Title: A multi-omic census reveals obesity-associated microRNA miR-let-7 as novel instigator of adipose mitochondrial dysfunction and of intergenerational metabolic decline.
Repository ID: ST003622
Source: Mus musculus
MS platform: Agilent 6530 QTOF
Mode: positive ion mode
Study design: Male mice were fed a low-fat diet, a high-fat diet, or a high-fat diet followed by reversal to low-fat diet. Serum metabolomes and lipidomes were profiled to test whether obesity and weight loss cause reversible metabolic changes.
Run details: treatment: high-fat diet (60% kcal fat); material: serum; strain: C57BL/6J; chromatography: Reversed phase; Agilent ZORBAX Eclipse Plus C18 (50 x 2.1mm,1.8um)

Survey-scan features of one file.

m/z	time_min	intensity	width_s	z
134.019	0.94	1.2e3	2	-
114.893	0.94	1.0e3	5	-
213.078	0.94	9.1e2	2	-
427.089	0.94	8.4e2	3	-
626.626	0.94	6.7e2	2	-
225.033	0.94	4.1e3	2	-
138.906	0.94	3.4e3	11	-
271.042	0.94	1.2e3	1	-
144.042	0.94	8.7e2	2	-
446.671	0.95	1.4e3	6	-
249.004	0.95	1.1e3	3	-
330.752	0.95	1.1e3	9	-
227.946	0.95	1.0e3	8	-
188.176	0.95	8.9e2	1	-
798.421	0.95	8.9e2	3	-
328.762	0.95	8.0e2	4	-
519.736	0.95	6.9e2	2	-
256.821	0.95	4.3e3	8	-
198.862	0.95	4.2e3	10	-
494.843	0.95	4.0e3	7	-
98.919	0.95	2.8e3	11	-
372.738	0.95	2.6e3	6	-
496.840	0.95	2.5e3	6	-
164.029	0.95	2.1e3	3	-
258.818	0.95	2.1e3	2	-
152.032	0.95	2.0e3	2	-
314.779	0.95	1.9e3	4	-
374.736	0.95	1.9e3	4	-
151.049	0.95	1.7e3	2	-
88.076	0.95	1.4e3	2	-
448.669	0.95	1.4e3	3	-
488.656	0.95	1.3e3	4	-
428.700	0.95	1.2e3	4	-
316.778	0.95	1.2e3	2	-
101.072	0.95	1.2e3	1	-
60.081	0.95	1.2e3	2	-
434.693	0.95	1.1e3	4	-
390.711	0.95	1.1e3	5	-
506.626	0.95	1.0e3	3	-
343.864	0.95	1.0e3	3	-
134.118	0.95	1.0e3	2	-
610.764	0.95	9.6e2	6	-
550.607	0.95	9.3e2	4	-
780.448	0.95	9.1e2	2	-
902.546	0.95	8.9e2	3	-
332.752	0.95	8.7e2	2	-
844.597	0.95	8.7e2	3	-
564.590	0.95	8.4e2	2	-
552.807	0.95	7.9e2	2	-
860.566	0.95	7.8e2	3	-
492.653	0.95	7.6e2	2	-
782.443	0.95	7.5e2	3	-
788.624	0.95	7.5e2	5	-
376.739	0.95	7.1e2	5	-
403.818	0.95	6.7e2	2	-
378.925	0.96	3.9e3	7	-
127.039	0.96	3.3e3	2	-
254.825	0.96	3.0e3	9	-
263.009	0.96	2.8e3	3	-
214.060	0.96	2.4e3	2	-
492.847	0.96	2.4e3	6	-
309.136	0.96	2.0e3	2	-
432.694	0.96	1.8e3	3	-
430.698	0.96	1.6e3	2	-
74.061	0.96	1.5e3	3	-
84.045	0.96	1.5e3	2	-
200.861	0.96	1.3e3	11	-
490.656	0.96	1.3e3	3	-
214.836	0.96	1.2e3	8	-
510.816	0.96	1.2e3	6	-
285.905	0.96	1.1e3	3	-
546.613	0.96	1.0e3	3	-
670.714	0.96	9.5e2	7	-
270.797	0.96	9.3e2	9	-
668.716	0.96	9.0e2	4	-
69.035	0.96	8.5e2	2	-
185.960	0.96	8.4e2	7	-
274.789	0.96	7.8e2	2	-
554.800	0.96	7.3e2	1	-
177.134	0.97	3.2e3	2	-
102.055	0.97	2.6e3	2	-
85.028	0.97	2.6e3	2	-
97.029	0.97	1.7e3	2	-
163.060	0.97	1.7e3	2	-
200.857	0.97	1.6e3	5	-
265.110	0.97	1.3e3	3	-
388.713	0.97	1.2e3	8	-
98.983	0.97	1.2e3	2	-
272.794	0.97	1.0e3	4	-
227.943	0.97	9.6e2	6	-
350.049	0.97	7.8e2	3	-
508.822	0.97	7.7e2	3	-
408.010	0.97	7.2e2	4	-
612.755	0.97	7.2e2	8	-
461.771	0.97	7.2e2	3	-
394.902	0.97	6.8e2	4	-
320.132	0.97	3.8e3	3	1
376.928	0.97	3.3e3	5	-
245.075	0.97	3.1e3	3	-
159.076	0.97	2.0e3	2	-
126.022	0.97	1.8e3	4	-
212.840	0.97	1.2e3	10	-
922.513	0.97	7.9e2	3	-
441.073	0.97	7.9e2	2	-
345.863	0.97	7.8e2	4	-
254.149	0.98	1.5e3	3	-
312.783	0.98	1.2e3	10	-
235.166	0.98	1.1e3	3	-
224.096	0.98	8.6e2	2	-
167.074	0.98	7.6e2	5	-
672.712	0.98	7.4e2	3	-
508.617	0.98	7.1e2	3	-
193.155	0.98	4.1e3	2	-
122.063	0.98	2.8e3	2	-
263.080	0.98	1.5e3	2	-
273.123	0.98	1.4e3	1	-
125.021	0.98	9.2e2	3	-
498.836	0.98	8.3e2	7	-
119.089	0.99	4.1e3	9	-
157.094	0.99	1.8e3	3	-
493.039	0.99	1.4e3	4	-
83.022	0.99	3.0e3	5	-
200.068	0.99	2.0e3	3	-
152.026	0.99	1.9e3	2	-
253.128	0.99	1.2e3	2	-
186.072	0.99	1.2e3	6	-
191.148	0.99	1.1e3	3	-
158.041	0.99	1.0e3	6	-
222.885	0.99	9.6e2	2	-
572.980	0.99	7.4e2	3	-
449.077	1.00	3.6e3	3	1
118.173	1.00	3.1e3	9	-
320.228	1.00	3.1e3	2	-
200.071	1.00	1.8e3	5	-
301.174	1.00	1.5e3	2	-
515.022	1.00	1.4e3	4	-
163.063	1.00	1.2e3	1	-
212.018	1.00	8.9e2	2	-
334.124	1.00	6.7e2	2	-
181.015	1.00	2.7e3	4	-
176.041	1.00	2.5e3	2	-
276.118	1.00	2.1e3	3	-
471.059	1.00	1.8e3	3	-
280.847	1.00	1.1e3	3	-
293.199	1.00	8.8e2	4	-
104.070	1.01	2.9e3	6	-
90.055	1.01	2.8e3	5	-
298.100	1.01	1.4e3	4	-
315.167	1.01	1.2e3	3	-
365.105	1.01	1.1e3	5	-
291.954	1.01	1.0e3	2	-
160.036	1.02	2.2e3	3	-
276.121	1.02	1.9e3	3	-
275.951	1.02	1.3e3	2	-
244.081	1.02	1.2e3	4	-
157.057	1.02	1.2e3	2	-
264.145	1.02	1.2e3	2	-
115.039	1.02	3.3e3	4	-
261.008	1.02	3.1e3	2	-
263.076	1.02	1.3e3	6	-
58.066	1.02	1.2e3	3	-
206.046	1.02	1.1e3	2	-
220.030	1.02	1.0e3	6	-
238.980	1.02	8.8e2	3	-
392.899	1.02	8.2e2	2	-
228.020	1.02	7.6e2	2	-
512.815	1.02	7.6e2	6	-
257.075	1.03	3.8e3	3	-
173.041	1.03	9.5e2	5	-
369.249	1.03	8.9e2	4	-
357.250	1.03	8.7e2	6	-
230.999	1.03	8.7e2	3	-
316.781	1.03	9.4e2	5	-
285.976	1.03	6.7e2	3	-
273.048	1.04	1.9e3	4	-
187.058	1.04	4.0e3	3	-
209.017	1.04	1.3e3	3	-
159.110	1.04	1.0e3	3	-
510.820	1.04	7.9e2	4	-
131.081	1.04	7.5e2	3	-
490.653	1.04	7.0e2	3	-
396.209	1.05	1.6e3	2	-
370.741	1.05	1.3e3	5	-
380.214	1.05	1.2e3	3	-
404.940	1.05	8.9e2	5	-
340.797	1.05	8.7e2	7	-
456.714	1.05	8.0e2	8	-
208.888	1.05	7.7e2	3	-
150.998	1.05	7.4e2	2	-
188.128	1.05	3.2e3	4	-
141.067	1.05	3.0e3	3	-
129.078	1.05	2.8e3	2	-
280.841	1.05	1.6e3	6	-
130.082	1.05	1.5e3	5	-
382.219	1.05	1.4e3	2	-
287.119	1.05	1.1e3	2	-
367.221	1.05	1.1e3	2	-
134.031	1.05	9.7e2	2	-
165.013	1.05	7.8e2	3	-
98.060	1.05	7.7e2	5	-
518.857	1.05	7.6e2	7	-
155.057	1.06	2.5e3	3	-
222.881	1.06	2.2e3	8	-
206.896	1.06	1.3e3	6	-
247.127	1.06	1.1e3	3	-
316.776	1.06	9.8e2	5	-
338.797	1.06	9.4e2	7	-
165.093	1.06	8.5e2	6	-
225.034	1.07	3.1e3	9	-
176.162	1.07	3.0e3	3	-
180.897	1.07	1.6e3	9	-
344.982	1.07	1.5e3	5	-
145.051	1.07	1.5e3	11	-
192.035	1.07	1.3e3	4	-
347.025	1.07	1.1e3	4	-
369.003	1.07	1.0e3	4	-
282.839	1.07	9.9e2	5	-
238.856	1.07	9.5e2	4	-
520.859	1.07	8.3e2	6	-
114.895	1.07	6.8e2	3	-
220.114	1.07	6.7e2	3	-
402.943	1.07	1.7e3	7	-
282.835	1.07	1.5e3	2	-
246.103	1.07	8.2e2	3	-
263.012	1.07	7.9e2	4	-
247.023	1.07	6.8e2	3	-
231.047	1.08	4.2e3	3	-
155.055	1.08	1.8e3	5	-
120.988	1.08	1.4e3	3	-
148.084	1.08	1.3e3	4	-
271.040	1.08	1.3e3	10	-
224.876	1.08	1.2e3	5	-
173.091	1.08	1.1e3	4	-
208.890	1.08	1.0e3	3	-
216.921	1.08	1.0e3	4	-
178.121	1.08	9.5e2	2	-
277.110	1.08	8.7e2	2	-
191.144	1.08	8.3e2	1	-
212.838	1.08	8.0e2	4	-
123.058	1.08	7.1e2	2	-
259.093	1.09	1.0e3	3	-
134.114	1.09	7.0e2	5	-
156.075	1.09	3.2e3	8	-
150.112	1.09	3.1e3	3	-
517.044	1.09	7.0e2	3	-
507.952	1.10	3.6e3	2	-
119.017	1.10	2.6e3	3	-
509.949	1.10	2.3e3	3	1
533.966	1.10	2.1e3	3	-
414.016	1.10	1.8e3	3	-
198.090	1.10	1.4e3	6	-
217.119	1.10	1.2e3	3	-
625.868	1.10	8.9e2	2	-
739.098	1.10	2.8e3	3	1
717.113	1.10	2.6e3	3	1
484.276	1.10	2.5e3	4	-
572.098	1.10	2.3e3	4	1
293.174	1.10	1.8e3	2	-
465.149	1.10	1.7e3	4	1
819.037	1.10	1.4e3	3	-
565.910	1.10	1.3e3	3	-
591.924	1.10	1.2e3	2	-
142.049	1.10	1.1e3	4	-
539.031	1.10	9.0e2	1	-
65.019	1.10	8.9e2	4	-
881.022	1.10	8.8e2	2	-
130.120	1.10	8.1e2	3	-
567.913	1.10	7.9e2	4	-
649.878	1.10	7.8e2	3	-
583.888	1.10	6.9e2	2	-
511.984	1.11	2.6e3	4	-
761.077	1.11	2.5e3	3	1
695.132	1.11	1.9e3	3	1
567.905	1.11	1.2e3	3	-
471.977	1.11	1.1e3	4	-
525.925	1.11	1.0e3	2	-
258.110	1.11	9.7e2	4	-
529.937	1.11	9.6e2	2	-
460.020	1.11	8.8e2	3	-
212.104	1.11	3.9e3	3	-
229.119	1.11	3.4e3	3	-
133.081	1.11	3.0e3	5	-
90.977	1.11	2.0e3	6	-
490.003	1.11	1.9e3	5	-
206.150	1.11	1.3e3	2	-
959.958	1.11	7.9e2	10	-
165.012	1.13	1.9e3	6	-
197.053	1.13	1.6e3	4	-
468.010	1.13	9.4e2	6	-
959.970	1.13	8.2e2	7	-
280.846	1.13	7.5e2	2	-
349.168	1.13	2.3e3	2	-
187.107	1.13	1.5e3	3	-
158.964	1.13	1.3e3	8	-
103.039	1.13	1.2e3	15	-
137.067	1.13	9.7e2	4	-
324.030	1.13	9.5e2	3	-
158.042	1.13	7.8e2	2	-
258.113	1.13	7.6e2	7	-
549.947	1.13	7.5e2	2	-
282.048	1.14	2.9e3	3	-
357.152	1.14	2.3e3	3	-
247.165	1.14	1.9e3	3	-
174.086	1.14	1.6e3	3	-
107.089	1.14	1.5e3	8	-
509.159	1.14	1.2e3	2	-
375.160	1.14	1.1e3	3	-
88.075	1.14	1.0e3	5	-
361.174	1.14	9.4e2	1	-
125.984	1.14	8.6e2	7	-
733.108	1.14	8.3e2	3	-
174.148	1.14	1.2e3	2	-
523.939	1.14	9.6e2	2	-
755.082	1.14	9.0e2	4	-
98.985	1.15	1.3e3	6	-
174.145	1.15	1.2e3	3	-
206.154	1.15	1.2e3	3	-
158.117	1.15	1.1e3	2	-
570.018	1.15	9.7e2	3	-
755.091	1.15	7.9e2	3	-
158.913	1.15	7.5e2	7	-
205.060	1.15	7.2e2	6	-
318.889	1.15	7.0e2	4	-
231.166	1.15	1.6e3	2	-
148.089	1.15	1.6e3	3	-
158.004	1.15	1.1e3	7	-
548.038	1.15	9.5e2	4	-
402.019	1.15	7.7e2	4	-
236.997	1.16	2.3e3	3	-
381.037	1.16	1.7e3	3	-
258.972	1.16	1.4e3	3	-
258.934	1.16	2.7e3	2	-
194.967	1.16	2.2e3	3	-
356.977	1.16	2.1e3	2	-
148.961	1.16	1.9e3	2	-
334.995	1.16	1.8e3	3	-
157.011	1.16	1.6e3	3	-
375.053	1.16	1.4e3	4	-
506.001	1.16	1.3e3	4	-
216.949	1.16	1.2e3	3	-
310.977	1.16	1.2e3	2	-
380.098	1.16	8.3e2	2	-
235.996	1.16	7.7e2	3	-
298.948	1.17	1.7e3	3	-
564.033	1.17	1.5e3	3	-
152.055	1.17	1.5e3	5	-
586.012	1.17	1.3e3	3	-
170.091	1.17	1.3e3	7	-
274.915	1.17	1.2e3	3	-
260.931	1.17	1.2e3	4	-
430.010	1.17	1.1e3	5	-
150.995	1.17	1.0e3	3	-
193.098	1.17	9.3e2	3	-
423.999	1.17	8.9e2	4	-
409.021	1.17	8.6e2	6	-
242.988	1.17	7.6e2	2	-
248.115	1.18	2.8e3	3	-
365.073	1.18	1.5e3	6	-
101.062	1.18	1.5e3	2	-
185.042	1.18	1.3e3	3	-
215.017	1.18	1.3e3	3	-
190.946	1.18	1.2e3	4	-
161.237	1.18	1.1e3	2	-
527.981	1.18	1.1e3	2	-
263.075	1.18	1.1e3	3	-
261.110	1.18	9.7e2	3	-
342.906	1.18	9.4e2	3	-
151.041	1.18	8.1e2	3	-
106.050	1.18	1.1e3	5	-
200.051	1.18	8.7e2	3	-
189.124	1.19	3.5e3	3	-
204.057	1.19	2.3e3	6	-
217.134	1.19	2.4e3	3	-
323.004	1.19	1.4e3	4	-
163.055	1.19	9.3e2	4	-
186.085	1.20	3.1e3	4	-
241.078	1.20	2.0e3	4	-
125.987	1.20	1.1e3	3	-
318.054	1.20	9.4e2	2	-
383.116	1.20	3.6e3	5	-
136.052	1.20	1.3e3	3	-
263.070	1.20	1.0e3	3	-
400.071	1.20	8.9e2	3	-
55.055	1.21	2.8e3	3	-
301.111	1.21	1.9e3	2	-
170.040	1.21	1.8e3	6	-
187.048	1.21	1.2e3	4	-
335.929	1.21	9.6e2	2	-
371.047	1.21	8.3e2	2	-
303.983	1.21	7.8e2	2	-
178.024	1.21	9.4e2	3	-
163.058	1.21	8.6e2	3	-
314.092	1.21	7.6e2	2	-
206.151	1.21	7.4e2	5	-
146.095	1.22	3.9e3	2	-
250.142	1.22	1.4e3	2	-
277.969	1.22	8.8e2	2	-
251.160	1.23	2.0e3	3	-
169.986	1.23	1.6e3	7	-
185.038	1.23	9.7e2	2	-
